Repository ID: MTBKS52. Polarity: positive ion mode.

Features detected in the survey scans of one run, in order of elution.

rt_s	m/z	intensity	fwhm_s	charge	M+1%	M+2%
839	613.227	1.1e1	3	-	-	-
840	100.016	2.2e1	11	-	-	-
840	142.996	2.0e1	6	-	-	-
840	245.893	1.9e1	4	-	-	-
840	284.916	2.3e1	6	-	-	-
840	491.180	1.5e1	5	-	-	-
840	536.206	1.3e1	6	-	-	-
841	263.239	1.9e1	9	-	-	-
841	114.022	1.0e1	4	-	-	-
842	141.962	2.8e1	7	-	-	-
842	790.598	1.2e1	4	-	-	-
842	145.958	2.5e1	17	-	-	-
842	435.252	9.6e0	5	-	-	-
843	241.892	2.2e1	11	-	-	-
844	182.970	4.4e1	16	-	-	-
844	223.995	2.7e1	16	-	-	-
844	101.010	1.2e1	2	-	-	-
844	140.997	3.4e1	5	-	-	-
844	540.205	3.0e1	6	-	-	-
844	115.967	2.3e1	16	-	-	-
844	506.278	1.9e1	4	-	-	-
845	245.889	1.7e1	6	-	-	-
845	156.996	9.2e0	5	-	-	-
846	540.196	3.1e1	6	-	-	-
846	746.554	1.5e1	5	-	-	-
846	502.241	1.2e1	4	-	-	-
846	114.022	1.1e1	4	-	-	-
846	537.200	2.9e1	3	1	34	-
846	313.910	1.1e1	4	-	-	-
847	117.967	1.0e1	7	-	-	-
847	227.060	8.5e0	7	-	-	-
847	113.017	2.7e1	9	-	-	-
847	639.145	1.8e1	3	-	-	-
847	100.018	1.7e1	5	-	-	-
847	113.966	1.4e1	6	-	-	-
848	578.201	2.6e1	13	-	-	-
848	235.177	2.2e1	7	-	-	-
848	1021.462	1.9e1	4	-	-	-
848	658.563	1.5e1	3	-	-	-
848	137.968	1.1e1	6	-	-	-
848	541.204	5.8e1	3	-	-	-
848	483.290	5.5e1	3	-	-	-
848	353.332	2.6e1	9	-	-	-
848	115.970	2.3e1	14	-	-	-
849	452.391	2.6e1	4	-	-	-
849	521.240	9.1e0	5	-	-	-
849	271.101	4.9e1	7	-	-	-
849	241.895	1.3e1	4	-	-	-
850	186.991	2.8e1	3	-	-	-
850	270.607	2.7e1	5	-	-	-
850	272.097	1.6e1	5	-	-	-
850	443.352	1.5e1	6	-	-	-
850	468.291	1.0e1	3	-	-	-
850	271.105	5.4e1	13	-	-	-
851	337.277	2.0e1	16	-	-	-
851	965.562	3.2e1	8	-	-	-
851	245.889	2.0e1	8	-	-	-
851	338.156	1.2e1	2	-	-	-
851	503.218	9.4e0	4	-	-	-
852	142.997	1.1e1	5	-	-	-
853	141.004	3.1e1	4	-	-	-
853	570.471	1.6e1	5	-	-	-
854	263.251	1.3e1	6	-	-	-
854	113.971	1.0e1	6	-	-	-
854	483.281	5.2e1	10	-	-	-
854	101.073	2.9e1	12	-	-	-
855	182.968	3.9e1	4	-	-	-
855	967.559	2.1e1	5	-	-	-
855	511.235	1.8e1	5	-	-	-
855	101.513	1.2e1	9	-	-	-
855	186.988	2.9e1	6	-	-	-
855	290.616	2.8e1	17	-	-	-
855	532.422	1.3e1	5	-	-	-
855	102.129	1.1e1	5	-	-	-
855	353.339	1.1e1	4	-	-	-
855	271.597	1.0e1	9	-	-	-
856	506.259	2.1e1	3	-	-	-
856	684.148	9.1e0	7	-	-	-
857	531.408	2.8e1	4	-	-	-
857	633.415	2.7e1	7	-	-	-
857	639.136	2.5e1	8	-	-	-
857	542.194	2.4e1	8	-	-	-
857	140.999	3.1e1	4	-	-	-
857	968.555	1.9e1	3	-	-	-
857	272.096	1.2e1	4	-	-	-
858	540.207	4.5e1	5	-	-	-
858	711.209	1.3e1	5	-	-	-
858	182.975	4.4e1	6	-	-	-
858	312.268	2.3e1	7	-	-	-
858	241.895	1.4e1	5	-	-	-
858	506.472	1.0e1	4	-	-	-
859	544.213	1.3e1	5	-	-	-
860	466.435	2.0e1	6	-	-	-
860	643.129	1.1e1	3	-	-	-
860	102.095	9.8e0	8	-	-	-
860	685.136	2.3e1	4	-	-	-
860	508.290	1.7e1	5	-	-	-
860	291.117	1.2e1	4	-	-	-
860	444.352	1.1e1	3	-	-	-
861	449.270	5.7e1	9	-	-	-
861	378.365	1.4e1	3	-	-	-
861	967.567	3.9e1	9	-	-	-
862	114.017	9.1e0	3	-	-	-
862	543.209	4.1e1	12	-	-	-
862	422.383	2.2e1	6	-	-	-
863	540.200	4.8e1	24	-	-	-
863	578.197	2.1e1	9	-	-	-
863	286.911	1.7e1	5	-	-	-
863	399.317	1.5e1	5	-	-	-
863	421.353	1.1e1	6	-	-	-
863	687.134	2.8e1	9	-	-	-
863	115.970	1.8e1	5	-	-	-
864	143.965	5.1e1	22	-	-	-
864	115.966	2.0e1	4	-	-	-
864	566.556	1.2e1	4	-	-	-
864	494.495	1.1e1	4	-	-	-
864	102.133	9.8e0	8	-	-	-
864	642.151	9.1e0	5	-	-	-
864	243.892	4.5e1	23	-	-	-
864	466.422	2.2e1	5	-	-	-
864	480.460	1.4e1	9	-	-	-
865	482.460	2.4e1	7	-	-	-
865	486.301	2.8e1	5	-	-	-
866	483.283	3.8e1	5	-	-	-
866	541.709	1.1e1	5	-	-	-
866	292.611	1.0e1	8	-	-	-
867	1027.469	9.1e0	4	-	-	-
867	111.524	5.8e1	49	-	-	-
867	141.984	4.4e1	6	-	-	-
867	186.989	2.7e1	6	-	-	-
867	100.014	2.6e1	10	-	-	-
867	969.575	2.5e1	8	-	-	-
867	685.136	1.7e1	3	-	-	-
868	182.972	4.0e1	11	-	-	-
868	452.406	1.8e1	4	-	-	-
868	241.898	1.7e1	5	-	-	-
868	989.550	1.5e1	9	-	-	-
868	113.972	1.2e1	2	-	-	-
869	606.594	1.6e1	4	-	-	-
869	110.025	1.5e1	6	-	-	-
869	580.577	1.3e1	5	-	-	-
869	344.013	9.1e0	5	-	-	-
869	352.326	1.8e1	9	-	-	-
869	1024.484	1.4e1	6	-	-	-
870	101.077	2.8e1	7	-	-	-
870	468.282	2.1e1	9	-	-	-
870	115.969	1.9e1	2	-	-	-
870	968.558	1.8e1	10	-	-	-
870	641.146	1.8e1	3	-	-	-
870	639.125	1.7e1	4	-	-	-
870	101.510	1.4e1	14	-	-	-
870	291.625	3.6e1	4	-	-	-
870	241.894	1.3e1	4	-	-	-
871	367.199	2.7e1	4	-	-	-
871	643.121	1.1e1	4	-	-	-
871	582.591	1.0e1	6	-	-	-
871	1023.479	1.5e1	4	-	-	-
872	271.103	3.2e1	4	-	-	-
872	582.242	1.5e1	4	-	-	-
872	338.346	1.9e1	6	-	-	-
872	512.753	1.4e1	5	-	-	-
872	580.590	8.8e0	5	-	-	-
873	304.981	2.6e1	6	-	-	-
873	965.545	1.6e1	6	-	-	-
873	487.340	1.0e1	4	-	-	-
873	156.996	9.1e0	6	-	-	-
873	113.019	3.1e1	28	-	-	-
873	486.305	1.9e1	6	-	-	-
873	101.508	9.1e0	4	-	-	-
874	184.993	6.1e1	6	-	-	-
874	532.497	1.1e1	4	-	-	-
874	154.972	9.1e0	9	-	-	-
874	967.559	3.5e1	8	-	-	-
874	223.998	2.2e1	4	-	-	-
874	270.598	1.9e1	3	-	-	-
874	100.011	1.8e1	5	-	-	-
874	165.999	1.8e1	9	-	-	-
874	513.237	1.2e1	3	-	-	-
874	560.527	9.1e0	8	-	-	-
875	184.991	6.0e1	8	-	-	-
875	186.991	2.6e1	5	-	-	-
875	969.576	2.5e1	7	-	-	-
875	141.963	2.3e1	5	-	-	-
875	270.604	1.9e1	4	-	-	-
875	620.627	1.2e1	4	-	-	-
875	715.207	1.3e1	7	-	-	-
875	684.188	9.1e0	3	-	-	-
876	145.962	2.2e1	5	-	-	-
876	284.914	2.2e1	3	-	-	-
876	1023.492	1.8e1	8	-	-	-
876	537.200	1.7e1	7	-	-	-
876	1025.498	1.4e1	13	-	-	-
876	578.582	1.5e1	6	-	-	-
876	101.513	1.4e1	3	-	-	-
876	138.983	1.1e1	6	-	-	-
877	145.957	2.2e1	9	-	-	-
877	508.265	1.5e1	4	-	-	-
877	271.108	3.6e1	7	-	-	-
877	337.284	2.0e1	7	-	-	-
877	518.473	1.4e1	6	-	-	-
878	594.607	2.2e1	5	-	-	-
878	101.013	1.8e1	3	-	-	-
878	102.130	1.4e1	9	-	-	-
878	243.894	4.3e1	5	-	-	-
878	367.628	3.6e1	4	-	-	-
878	588.253	1.7e1	4	-	-	-
879	683.375	4.1e1	3	-	-	-
879	542.210	3.1e1	5	-	-	-
879	721.380	2.7e1	5	-	-	-
879	639.151	2.4e1	8	-	-	-
879	368.134	1.8e1	4	-	-	-
879	580.215	1.7e1	5	-	-	-
879	144.986	1.3e1	4	-	-	-
879	738.394	4.9e1	3	-	-	-
879	668.354	3.2e1	3	1	44	-
879	724.387	2.8e1	4	-	-	-
879	584.479	2.0e1	5	-	-	-
879	687.141	1.9e1	7	-	-	-
879	589.764	1.1e1	4	-	-	-
879	114.019	1.1e1	13	-	-	-
880	721.394	2.5e1	4	-	-	-
880	101.510	1.1e1	5	-	-	-
880	968.550	1.1e1	6	-	-	-
880	543.212	3.9e1	13	-	-	-
880	483.281	3.3e1	10	-	-	-
880	141.003	3.0e1	4	-	-	-
880	367.634	3.0e1	5	-	-	-
880	304.984	2.6e1	4	-	-	-
880	512.244	1.1e1	4	-	-	-
880	503.244	9.1e0	5	-	-	-
880	739.234	8.8e0	5	-	-	-
881	291.621	2.8e1	5	-	-	-
881	115.969	2.5e1	8	-	-	-
881	508.277	2.1e1	6	-	-	-
881	685.134	2.0e1	7	-	-	-
881	292.627	1.2e1	6	-	-	-
881	141.990	3.6e1	4	-	-	-
881	542.221	3.3e1	6	-	-	-
881	564.558	1.3e1	10	-	-	-
882	337.278	2.3e1	3	-	-	-
882	466.461	9.8e0	5	-	-	-
882	138.981	9.3e0	6	-	-	-
883	182.969	4.8e1	6	-	-	-
883	304.979	1.8e1	5	-	-	-
883	223.995	3.5e1	9	-	-	-
883	566.566	2.3e1	5	-	-	-
883	468.472	1.9e1	4	-	-	-
884	256.274	1.2e1	2	-	-	-
885	608.624	1.7e1	5	-	-	-
885	592.582	1.3e1	3	-	-	-
885	532.483	1.2e1	6	-	-	-
885	113.966	1.0e1	4	-	-	-
885	648.639	1.6e1	8	-	-	-
885	450.266	1.2e1	4	-	-	-
886	302.983	4.5e1	5	-	-	-
886	149.031	9.1e0	4	-	-	-
886	186.989	3.1e1	8	-	-	-
886	354.343	2.9e1	8	-	-	-
886	552.552	1.5e1	6	-	-	-
886	291.623	1.5e1	3	-	-	-
886	572.505	9.1e0	8	-	-	-
886	185.987	9.1e0	4	-	-	-
887	449.273	4.1e1	11	-	-	-
887	604.589	1.4e1	6	-	-	-
887	689.124	1.2e1	4	-	-	-
887	110.020	1.7e1	12	-	-	-
887	624.659	1.1e1	4	-	-	-
887	684.174	1.0e1	8	-	-	-
888	302.987	6.1e1	9	-	-	-
888	485.300	5.0e1	3	-	-	-
888	539.206	4.1e1	5	-	-	-
888	338.339	2.2e1	6	-	-	-
888	536.529	2.1e1	10	1	48	-
888	337.284	1.8e1	5	-	-	-
888	241.895	1.5e1	6	-	-	-
888	270.608	1.2e1	2	-	-	-
888	606.590	2.1e1	4	-	-	-
888	564.543	1.8e1	4	-	-	-
889	142.996	1.9e1	12	-	-	-
889	566.574	1.8e1	7	-	-	-
890	112.520	3.9e1	17	-	-	-
890	501.371	1.7e1	3	-	-	-
890	620.618	2.1e1	4	-	-	-
890	639.152	1.5e1	6	-	-	-
891	622.627	1.6e1	7	-	-	-
891	546.514	1.5e1	6	-	-	-
891	656.608	1.2e1	9	-	-	-
891	536.520	1.8e1	5	-	-	-
891	646.649	1.5e1	7	-	-	-
892	490.443	1.0e1	3	-	-	-
892	530.493	9.1e0	4	-	-	-
892	245.886	3.3e1	4	-	-	-
892	146.984	1.7e1	5	-	-	-
892	568.597	1.6e1	5	-	-	-
893	510.505	2.2e1	4	-	-	-
893	494.485	1.8e1	6	-	-	-
893	568.582	1.8e1	5	-	-	-
894	562.544	1.8e1	10	-	-	-
894	543.206	3.3e1	6	-	-	-
894	578.574	2.5e1	4	-	-	-
894	552.561	2.3e1	3	-	-	-
894	102.127	1.3e1	6	-	-	-
895	457.355	2.6e1	4	-	-	-
895	508.496	2.5e1	4	-	-	-
895	566.573	2.2e1	4	-	-	-
895	468.302	1.3e1	5	-	-	-
895	565.563	1.3e1	6	-	-	-
895	101.073	3.9e1	16	-	-	-
895	641.143	1.6e1	4	-	-	-
895	602.570	1.4e1	7	-	-	-
895	113.971	1.0e1	13	-	-	-
896	101.015	1.8e1	3	-	-	-
896	643.151	9.1e0	4	-	-	-
896	508.278	2.9e1	4	-	-	-
896	558.505	1.6e1	5	-	-	-
896	588.544	1.5e1	5	-	-	-
896	530.479	1.1e1	4	-	-	-
896	551.545	1.1e1	5	-	-	-
896	584.630	9.4e0	4	-	-	-
897	467.288	5.5e1	8	-	-	-
897	485.298	4.7e1	3	-	-	-
897	186.988	3.8e1	7	-	-	-
897	245.891	3.6e1	9	-	-	-
897	524.527	2.0e1	8	-	-	-
897	304.981	1.8e1	3	-	-	-
897	167.989	1.3e1	7	-	-	-
897	520.503	2.2e1	3	-	-	-
897	492.452	1.6e1	5	-	-	-
897	225.001	1.3e1	6	-	-	-
898	604.596	1.8e1	6	-	-	-
898	137.971	1.4e1	4	-	-	-
898	565.558	1.2e1	5	-	-	-
898	449.277	3.4e1	12	-	-	-
898	454.423	3.2e1	6	-	-	-
898	286.916	2.3e1	7	-	-	-
898	532.495	1.9e1	4	-	-	-
898	662.650	1.6e1	5	-	-	-
898	579.571	1.4e1	4	-	-	-
899	302.992	5.0e1	4	-	-	-
899	505.263	2.2e1	7	-	-	-
899	498.519	1.9e1	6	-	-	-
899	590.573	1.9e1	6	-	-	-
899	660.647	1.8e1	5	-	-	-
899	588.560	1.4e1	4	-	-	-
899	117.968	1.4e1	3	-	-	-
899	291.616	1.4e1	5	-	-	-
899	927.251	1.1e1	2	-	-	-
899	684.181	1.0e1	3	-	-	-
899	141.988	6.1e1	10	-	-	-
899	269.073	1.3e1	3	-	-	-
899	561.543	1.3e1	4	-	-	-
900	336.337	5.3e1	7	-	-	-
900	543.215	3.6e1	9	-	-	-
900	588.560	1.4e1	4	-	-	-
900	101.970	1.2e1	5	-	-	-
900	284.921	5.0e1	5	-	-	-
900	485.301	3.5e1	5	-	-	-
900	376.324	2.8e1	4	-	-	-
901	453.797	2.4e1	8	-	-	-
901	146.990	1.8e1	3	-	-	-
901	485.294	3.9e1	5	-	-	-
901	522.502	3.1e1	5	-	-	-
901	620.611	2.4e1	5	-	-	-
901	624.648	2.0e1	6	-	-	-
901	562.548	1.8e1	4	-	-	-
901	582.232	1.7e1	5	-	-	-
902	641.150	1.8e1	7	-	-	-
902	685.634	1.1e1	4	-	-	-
902	592.593	3.2e1	10	-	-	-
902	302.987	3.2e1	6	-	-	-
902	468.476	1.3e1	7	-	-	-
902	631.605	1.3e1	6	-	-	-
903	608.619	3.0e1	8	-	-	-
903	552.559	2.5e1	6	-	-	-
903	154.970	1.6e1	11	-	-	-
903	102.136	1.5e1	3	-	-	-
903	183.968	1.4e1	3	-	-	-
903	538.214	1.3e1	4	-	-	-
903	504.475	1.0e1	4	-	-	-
904	165.998	4.3e1	21	-	-	-
904	110.023	2.2e1	16	-	-	-
904	494.488	1.8e1	5	-	-	-
904	551.550	1.7e1	4	-	-	-
904	534.514	2.7e1	9	-	-	-
904	564.558	2.7e1	4	-	-	-
904	117.966	2.4e1	16	-	-	-
904	578.569	2.2e1	4	-	-	-
904	492.459	1.9e1	5	-	-	-
904	157.001	1.7e1	3	-	-	-
904	642.142	9.4e0	6	-	-	-
905	223.993	4.6e1	11	1	22	-
905	580.585	2.6e1	7	-	-	-
905	465.273	2.5e1	8	-	-	-
905	313.913	2.0e1	6	-	-	-
905	656.627	1.4e1	2	-	-	-
905	560.525	1.9e1	3	-	-	-
905	623.635	1.8e1	6	-	-	-
905	660.644	1.7e1	7	-	-	-
905	927.252	1.3e1	3	-	-	-
905	487.388	9.1e0	4	-	-	-
